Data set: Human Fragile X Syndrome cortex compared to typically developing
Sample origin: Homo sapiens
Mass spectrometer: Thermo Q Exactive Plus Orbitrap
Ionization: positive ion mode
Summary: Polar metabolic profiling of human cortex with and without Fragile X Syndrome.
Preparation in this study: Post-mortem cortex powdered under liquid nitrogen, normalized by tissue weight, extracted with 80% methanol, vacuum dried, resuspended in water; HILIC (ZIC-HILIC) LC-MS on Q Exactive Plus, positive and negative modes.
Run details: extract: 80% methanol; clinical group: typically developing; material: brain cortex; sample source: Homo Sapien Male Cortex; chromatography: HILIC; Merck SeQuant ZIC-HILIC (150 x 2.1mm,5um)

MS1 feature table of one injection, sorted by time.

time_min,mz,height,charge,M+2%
1.90,175.112,2.7e5,-,-
1.90,133.101,2.7e5,-,-
1.90,324.202,2.6e5,-,-
1.90,107.086,2.5e5,-,-
1.90,127.076,2.4e5,-,-
1.90,197.117,2.4e5,-,-
1.90,225.149,2.3e5,-,-
1.90,99.081,2.3e5,-,-
1.90,205.122,2.2e5,-,-
1.90,317.189,2.1e5,-,-
1.90,281.196,2.1e5,-,-
1.90,229.143,2.0e5,-,-
1.90,169.122,1.8e5,-,-
1.90,262.165,1.7e5,-,-
1.90,237.170,1.7e5,-,-
1.90,239.164,1.6e5,-,-
1.90,464.283,1.6e5,-,-
1.90,203.143,1.5e5,-,-
1.90,223.169,1.4e5,-,-
1.90,311.206,1.4e5,-,-
1.90,179.143,1.4e5,-,-
1.90,161.133,1.3e5,-,-
1.90,285.170,1.3e5,-,-
1.90,260.149,1.2e5,-,-
1.90,216.196,1.2e5,-,-
1.90,187.079,1.2e5,-,-
1.90,281.175,9.9e4,-,-
1.90,364.233,9.8e4,-,-
1.90,382.243,9.6e4,-,-
1.90,143.107,9.2e4,-,-
1.90,243.159,9.2e4,-,-
1.90,264.268,9.1e4,-,-
1.90,241.180,8.9e4,-,-
1.90,342.248,8.4e4,-,-
1.90,330.337,7.3e4,-,-
1.90,334.222,6.6e4,-,-
1.92,119.086,5.9e5,-,-
1.92,101.060,5.5e5,-,-
1.92,141.091,5.2e5,-,-
1.92,139.075,4.9e5,-,-
1.92,118.065,4.8e5,-,-
1.92,99.044,4.6e5,-,-
1.92,193.122,3.6e5,-,-
1.92,336.201,3.0e5,-,-
1.92,207.138,2.6e5,-,-
1.92,278.160,2.5e5,-,-
1.92,476.307,1.9e5,-,-
1.92,135.117,1.8e5,-,-
1.92,328.233,1.7e5,-,-
1.92,221.154,1.6e5,-,-
1.92,306.191,1.5e5,-,-
1.92,243.123,1.5e5,-,-
1.92,289.165,1.4e5,-,-
1.92,316.158,1.4e5,-,-
1.92,183.138,1.2e5,-,-
1.92,129.091,1.1e5,-,-
1.92,143.070,1.0e5,-,-
1.92,358.243,1.0e5,-,-
1.92,294.191,8.9e4,-,-
1.92,297.170,8.0e4,-,-
1.94,165.091,5.1e5,-,-
1.94,155.107,4.8e5,-,-
1.94,109.065,4.6e5,-,-
1.94,432.280,4.2e5,1,-
1.94,181.122,4.2e5,-,-
1.94,227.128,3.9e5,-,-
1.94,301.285,3.8e5,-,-
1.94,246.170,3.1e5,-,-
1.94,125.060,3.0e5,-,-
1.94,209.117,2.9e5,-,-
1.94,352.233,2.7e5,-,-
1.94,223.133,2.7e5,-,-
1.94,215.128,2.7e5,-,-
1.94,131.070,2.6e5,-,-
1.94,93.070,2.3e5,-,-
1.94,105.070,2.2e5,-,-
1.94,157.086,1.6e5,-,-
1.94,221.117,1.6e5,-,-
1.94,159.117,1.4e5,-,-
1.94,313.155,1.4e5,-,-
1.94,165.127,1.3e5,-,-
1.94,213.149,1.3e5,-,-
1.94,181.159,1.3e5,-,-
1.94,172.169,1.2e5,-,-
1.94,136.084,1.2e5,-,-
1.94,272.095,1.2e5,-,-
1.94,284.207,1.1e5,-,-
1.94,367.211,1.0e5,-,-
1.94,211.097,9.5e4,-,-
1.94,113.096,9.3e4,-,-
1.94,173.133,7.4e4,-,-
1.94,276.181,6.9e4,-,-
1.97,274.274,4.7e5,1,-
1.97,267.180,4.7e5,-,-
1.97,198.185,4.0e5,-,-
1.97,343.295,3.7e5,1,-
1.97,180.175,3.2e5,-,-
1.97,303.173,3.1e5,1,-
1.97,304.248,3.0e5,-,-
1.97,558.561,2.1e5,1,-
